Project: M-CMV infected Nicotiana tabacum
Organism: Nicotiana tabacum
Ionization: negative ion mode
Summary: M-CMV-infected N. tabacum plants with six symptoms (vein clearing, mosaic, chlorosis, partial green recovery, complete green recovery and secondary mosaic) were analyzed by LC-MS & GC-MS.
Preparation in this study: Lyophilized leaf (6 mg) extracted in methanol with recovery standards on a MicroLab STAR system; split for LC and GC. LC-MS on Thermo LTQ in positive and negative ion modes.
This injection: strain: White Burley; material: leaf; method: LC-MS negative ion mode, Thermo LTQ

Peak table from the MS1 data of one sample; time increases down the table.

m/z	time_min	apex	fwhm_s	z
323.3	6.18	1.0e3	7	-
567.5	6.18	1.0e3	5	-
985.6	6.18	7.9e2	5	-
869.6	6.19	3.2e3	9	1
780.7	6.19	2.9e3	6	1
672.9	6.19	1.2e3	3	-
802.2	6.19	7.4e2	4	-
717.0	6.20	5.4e3	14	-
836.8	6.20	2.0e3	5	-
965.6	6.20	1.7e3	4	-
916.6	6.20	1.6e3	5	-
933.5	6.20	1.3e3	8	-
980.1	6.20	1.2e3	4	-
189.2	6.20	1.1e3	6	-
687.7	6.20	1.1e3	7	-
663.7	6.20	1.1e3	6	-
971.6	6.20	9.9e2	9	-
700.7	6.20	8.8e2	5	-
945.2	6.20	7.2e2	6	-
357.6	6.20	5.0e3	7	-
861.1	6.20	4.9e3	4	-
891.5	6.20	4.8e3	8	1
754.5	6.20	3.6e3	8	-
400.4	6.20	3.1e3	3	-
711.7	6.20	3.1e3	5	-
355.0	6.20	2.8e3	5	-
795.6	6.20	2.6e3	6	1
712.8	6.20	2.3e3	7	-
806.6	6.20	2.1e3	5	-
837.7	6.20	1.8e3	5	-
867.6	6.20	1.7e3	5	1
270.4	6.20	1.5e3	5	-
727.6	6.20	1.4e3	4	-
299.4	6.20	1.3e3	10	-
961.7	6.20	1.1e3	7	-
191.1	6.20	9.8e2	3	-
920.5	6.20	9.2e2	4	-
785.7	6.20	8.6e2	6	-
930.9	6.20	7.4e2	6	-
325.5	6.21	5.6e3	4	1
675.0	6.21	5.0e3	2	-
680.8	6.21	4.7e3	14	-
911.5	6.21	4.5e3	11	-
889.4	6.21	3.4e3	4	1
824.7	6.21	2.9e3	4	-
848.6	6.21	2.9e3	5	1
822.6	6.21	2.7e3	5	-
743.6	6.21	2.5e3	2	-
969.7	6.21	2.5e3	4	-
538.6	6.21	1.8e3	12	-
368.5	6.21	1.5e3	2	-
411.5	6.21	1.5e3	4	-
963.5	6.21	1.4e3	3	-
962.3	6.21	1.4e3	3	-
382.6	6.21	1.1e3	3	-
610.8	6.21	1.0e3	6	-
906.5	6.21	9.7e2	4	-
491.3	6.21	9.4e2	9	-
983.8	6.21	7.7e2	7	-
413.2	6.21	6.5e2	2	-
167.1	6.22	5.3e3	3	-
676.2	6.22	4.7e3	1	1
841.7	6.22	4.5e3	3	1
365.3	6.22	4.0e3	2	-
776.7	6.22	2.9e3	5	-
381.5	6.22	2.4e3	3	-
370.5	6.22	2.4e3	3	-
265.2	6.22	2.3e3	5	-
153.1	6.22	2.1e3	4	-
812.9	6.22	1.9e3	4	-
921.5	6.22	1.9e3	3	-
394.0	6.22	1.5e3	6	-
399.2	6.22	1.4e3	3	-
864.8	6.22	1.4e3	6	-
688.8	6.22	1.4e3	5	-
414.9	6.22	1.4e3	10	-
625.6	6.22	1.2e3	5	-
999.6	6.22	1.1e3	4	-
979.0	6.22	1.0e3	5	-
851.6	6.22	9.5e2	6	-
691.6	6.22	9.3e2	3	-
813.7	6.23	4.5e3	4	-
745.5	6.23	3.7e3	6	1
367.4	6.23	3.2e3	3	-
685.6	6.23	2.6e3	4	-
862.2	6.23	2.6e3	4	-
391.2	6.23	2.6e3	2	-
390.2	6.23	2.5e3	4	-
870.8	6.23	2.5e3	7	-
682.8	6.23	2.4e3	6	-
456.1	6.23	1.8e3	4	-
451.5	6.23	1.6e3	17	-
956.6	6.23	1.4e3	4	-
626.9	6.23	1.2e3	2	-
919.5	6.23	1.1e3	4	-
972.4	6.23	8.2e2	4	-
479.5	6.23	7.2e2	5	-
755.5	6.23	2.2e3	5	-
627.8	6.23	2.0e3	2	-
957.2	6.23	1.9e3	3	-
